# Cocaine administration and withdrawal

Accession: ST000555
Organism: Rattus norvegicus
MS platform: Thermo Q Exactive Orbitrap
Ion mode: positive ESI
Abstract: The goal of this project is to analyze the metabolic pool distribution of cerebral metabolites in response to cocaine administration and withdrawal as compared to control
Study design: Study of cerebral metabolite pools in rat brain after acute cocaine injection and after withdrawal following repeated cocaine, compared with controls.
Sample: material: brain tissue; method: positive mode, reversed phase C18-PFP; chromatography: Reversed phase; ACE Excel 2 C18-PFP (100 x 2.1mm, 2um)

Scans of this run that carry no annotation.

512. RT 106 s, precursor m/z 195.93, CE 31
[164.00,999]
[178.07,779]
[149.10,522]
[154.19,437]
[138.16,297]
[133.12,185]
[89.12,183]
[177.05,139]
[137.12,112]
[179.06,102]
[150.27,65]
[151.21,54]
[70.19,41]
[163.03,38]

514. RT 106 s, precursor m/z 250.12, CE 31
[136.07,999]
[137.15,41]

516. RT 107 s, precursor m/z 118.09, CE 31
[72.12,999]

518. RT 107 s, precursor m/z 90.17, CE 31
[61.84,999]
[72.14,972]
[60.68,139]
[73.23,102]
[90.17,30]

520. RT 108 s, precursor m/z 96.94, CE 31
[69.17,999]
[79.19,525]
[55.07,223]
[67.36,44]
[97.14,34]

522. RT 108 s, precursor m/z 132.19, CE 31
[86.12,999]

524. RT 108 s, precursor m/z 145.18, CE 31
[85.12,999]
[127.06,470]
[86.12,61]
[103.20,45]
[99.18,36]

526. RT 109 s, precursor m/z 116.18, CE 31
[70.10,999]
[84.14,54]

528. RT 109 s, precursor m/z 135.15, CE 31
[89.27,999]

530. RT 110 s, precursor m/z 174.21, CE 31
[128.18,999]
[127.23,195]

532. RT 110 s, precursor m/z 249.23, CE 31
[137.18,999]
[178.20,397]
[249.23,263]
[85.19,254]
[113.05,235]
[95.12,175]
[221.31,162]
[122.13,154]
[81.11,113]
[138.26,95]
[223.22,88]
[121.17,66]
[179.16,65]
[109.29,60]
[119.21,56]
[176.12,52]
[231.10,49]
[153.16,44]

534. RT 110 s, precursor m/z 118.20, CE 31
[72.13,999]

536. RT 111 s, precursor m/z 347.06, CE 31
[174.20,999]
[128.27,46]

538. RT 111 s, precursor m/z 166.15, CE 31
[120.26,999]

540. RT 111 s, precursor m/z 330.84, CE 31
[166.10,999]
[120.18,45]

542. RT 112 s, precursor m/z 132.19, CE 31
[86.14,999]
[104.12,110]
[103.17,62]

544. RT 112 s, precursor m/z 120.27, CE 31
[120.19,999]
[93.19,590]
[103.06,204]
[102.05,169]
[74.23,107]
[94.25,77]
[72.22,61]
[91.24,42]
[104.10,38]
[73.24,32]

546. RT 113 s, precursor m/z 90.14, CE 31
[72.15,999]
[61.86,987]
[60.98,181]
[60.23,72]
[59.39,35]

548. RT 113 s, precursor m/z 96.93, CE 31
[69.24,999]
[79.05,794]
[55.11,400]
[67.30,235]

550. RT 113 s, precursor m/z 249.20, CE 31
[137.13,999]
[178.16,473]
[113.10,248]
[85.12,246]
[249.19,231]
[122.15,189]
[95.12,185]
[221.19,158]
[81.13,133]
[179.16,120]
[138.17,110]
[121.10,67]
[176.22,65]
[153.08,62]
[109.16,58]
[193.09,55]
[72.18,45]
[161.19,39]

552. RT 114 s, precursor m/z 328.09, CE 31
[310.13,999]

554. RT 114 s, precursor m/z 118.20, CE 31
[72.23,999]

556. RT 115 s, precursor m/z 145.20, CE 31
[85.15,999]
[127.07,525]
[86.18,61]
[99.20,46]
[103.20,45]

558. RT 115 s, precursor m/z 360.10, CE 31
[198.09,999]
[180.08,36]

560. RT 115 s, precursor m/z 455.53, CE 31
[185.08,999]
[442.16,458]
[157.22,335]
[436.68,304]
[265.21,279]
[271.25,221]
[337.91,214]
[156.11,204]
[444.21,174]
[445.80,166]
[293.11,158]
[437.71,158]
[280.27,141]
[335.33,137]
[409.50,131]
[442.93,124]
[427.80,121]
[412.63,117]

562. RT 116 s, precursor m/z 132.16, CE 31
[86.15,999]

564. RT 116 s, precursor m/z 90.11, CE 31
[72.15,999]
[62.01,857]
[61.06,157]
[73.13,70]
[59.64,41]

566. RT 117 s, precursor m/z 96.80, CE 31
[69.21,999]
[79.19,760]
[55.05,234]
[78.26,219]
[67.21,109]
[61.14,66]
[68.16,52]

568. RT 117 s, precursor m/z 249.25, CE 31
[137.14,999]
[178.19,364]
[249.23,246]
[85.13,245]
[113.11,225]
[95.22,172]
[122.12,163]
[221.22,141]
[138.15,103]
[81.13,100]
[179.21,92]
[109.25,61]
[193.07,51]
[176.21,50]
[121.25,48]
[153.11,43]
[148.26,40]
[222.27,31]

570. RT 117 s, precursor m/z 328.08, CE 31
[310.16,999]

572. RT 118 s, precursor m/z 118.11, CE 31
[72.14,999]

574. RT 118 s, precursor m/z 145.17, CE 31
[85.12,999]
[127.07,510]
[86.11,61]
[103.19,50]
[99.11,39]

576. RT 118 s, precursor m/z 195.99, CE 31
[164.00,999]
[168.09,269]
[138.15,172]
[89.08,160]
[133.10,144]
[177.07,118]
[121.05,117]
[178.08,95]
[70.20,84]
[58.13,83]
[179.13,67]
[151.07,55]
[154.14,51]
[181.18,46]

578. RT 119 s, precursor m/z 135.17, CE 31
[89.15,999]

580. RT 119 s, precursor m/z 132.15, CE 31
[86.16,999]

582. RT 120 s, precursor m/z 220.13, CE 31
[202.12,999]
[90.20,396]
[184.11,247]
[116.07,39]
[174.14,36]

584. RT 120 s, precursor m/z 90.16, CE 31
[72.14,999]
[62.00,599]
[60.98,241]
[73.13,81]
[90.28,44]

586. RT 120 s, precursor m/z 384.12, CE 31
[252.16,999]
[253.13,36]

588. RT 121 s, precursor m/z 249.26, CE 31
[137.16,999]
[178.21,427]
[113.18,230]
[249.21,222]
[85.12,211]
[95.17,189]
[221.29,178]
[122.10,151]
[179.20,120]
[138.23,119]
[81.18,118]
[121.05,73]
[176.13,68]
[109.26,60]
[153.21,54]
[193.31,52]
[72.18,51]
[222.21,42]

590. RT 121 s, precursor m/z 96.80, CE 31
[69.12,999]
[79.23,847]
[55.17,500]
[68.26,208]
[80.11,42]
[56.22,42]

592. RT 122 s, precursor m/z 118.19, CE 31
[72.14,999]

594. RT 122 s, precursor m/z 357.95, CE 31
[196.07,999]
[340.25,88]
[339.29,43]
[341.24,33]

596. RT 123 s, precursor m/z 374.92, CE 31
[358.23,999]
[357.37,835]
[272.35,425]
[356.31,410]
[366.46,280]
[340.06,275]
[329.74,254]
[299.06,222]
[273.29,221]
[271.19,221]
[314.09,197]
[365.17,196]
[367.37,171]
[222.61,166]
[342.32,152]
[288.31,151]
[223.35,150]
[317.00,147]

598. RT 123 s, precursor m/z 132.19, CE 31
[86.16,999]

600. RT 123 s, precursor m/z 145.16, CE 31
[85.17,999]
[127.08,365]
[86.12,47]
[103.21,33]

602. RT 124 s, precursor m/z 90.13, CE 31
[72.08,999]
[61.91,765]
[60.48,61]
[73.20,44]
[59.67,36]
[61.09,34]

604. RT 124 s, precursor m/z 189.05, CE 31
[143.09,999]
[170.99,549]
[132.13,194]

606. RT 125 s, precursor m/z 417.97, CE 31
[400.07,999]

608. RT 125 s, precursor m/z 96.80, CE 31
[69.02,999]
[79.13,921]
[55.03,178]
[61.45,56]
[67.24,50]
[56.18,37]

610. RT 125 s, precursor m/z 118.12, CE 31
[72.12,999]

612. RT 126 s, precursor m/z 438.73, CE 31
[223.15,999]
[152.21,331]
[224.14,121]
[360.66,34]

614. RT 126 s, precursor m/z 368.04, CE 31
[252.08,999]

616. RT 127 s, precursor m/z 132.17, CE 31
[86.15,999]

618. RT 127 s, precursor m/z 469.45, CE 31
[185.06,999]
[157.13,578]
[448.10,125]
[451.37,110]
[256.06,108]
[423.36,106]
[186.17,101]
[452.07,68]
[257.17,63]
[419.10,52]
[454.51,52]
[158.21,50]
[450.40,43]
[156.12,39]
[271.08,37]
[280.28,31]

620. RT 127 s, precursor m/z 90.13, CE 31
[61.89,999]
[72.04,918]
[61.16,137]
[73.18,70]
[60.53,56]
[90.02,36]

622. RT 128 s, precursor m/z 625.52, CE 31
[564.07,999]
[503.52,642]
[571.87,202]
[607.32,200]
[608.06,189]
[540.15,181]
[579.54,122]
[532.27,121]
[504.51,93]
[419.10,88]
[572.86,78]
[540.87,74]
[256.11,68]
[563.47,68]
[559.30,65]
[609.79,63]
[613.38,62]
[604.83,57]

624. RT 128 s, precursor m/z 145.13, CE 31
[85.11,999]
[127.04,491]
[86.10,62]
[103.17,46]
[99.18,38]

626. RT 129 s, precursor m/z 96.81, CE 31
[69.17,999]
[55.16,341]
[79.21,299]
[68.29,195]
[97.14,57]
[67.34,49]

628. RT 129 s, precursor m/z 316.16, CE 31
[270.12,999]
[271.12,118]

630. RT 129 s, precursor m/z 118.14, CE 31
[72.12,999]

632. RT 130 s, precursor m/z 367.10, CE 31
[349.15,999]
[229.12,118]
[331.15,111]
[271.14,35]

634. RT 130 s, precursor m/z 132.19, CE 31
[86.12,999]

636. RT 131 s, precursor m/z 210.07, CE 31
[192.16,999]
[193.11,329]
[191.20,210]

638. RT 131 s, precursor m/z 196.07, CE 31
[154.05,999]
[137.13,440]
[163.94,71]
[179.18,57]

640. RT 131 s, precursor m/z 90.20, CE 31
[72.07,999]
[61.57,696]
[62.22,356]
[60.58,210]
[58.96,137]
[90.38,90]
[73.17,32]

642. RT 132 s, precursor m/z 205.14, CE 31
[188.09,999]

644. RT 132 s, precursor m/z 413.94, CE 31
[210.09,999]
[205.09,864]
[188.09,295]
[192.16,173]
[193.15,73]
[191.10,46]

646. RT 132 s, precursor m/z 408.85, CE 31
[205.19,999]
[188.23,241]

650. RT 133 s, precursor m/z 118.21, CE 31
[72.14,999]

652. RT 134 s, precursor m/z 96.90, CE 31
[79.13,999]
[69.22,561]

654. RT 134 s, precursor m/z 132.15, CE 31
[86.17,999]

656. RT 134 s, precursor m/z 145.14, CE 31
[85.12,999]
[127.04,510]
[118.06,159]
[86.14,62]
[103.18,49]
[99.15,45]

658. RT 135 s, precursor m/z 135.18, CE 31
[89.14,999]

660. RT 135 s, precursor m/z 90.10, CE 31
[72.19,999]
[62.08,699]
[61.33,438]
[59.97,56]
[90.09,51]
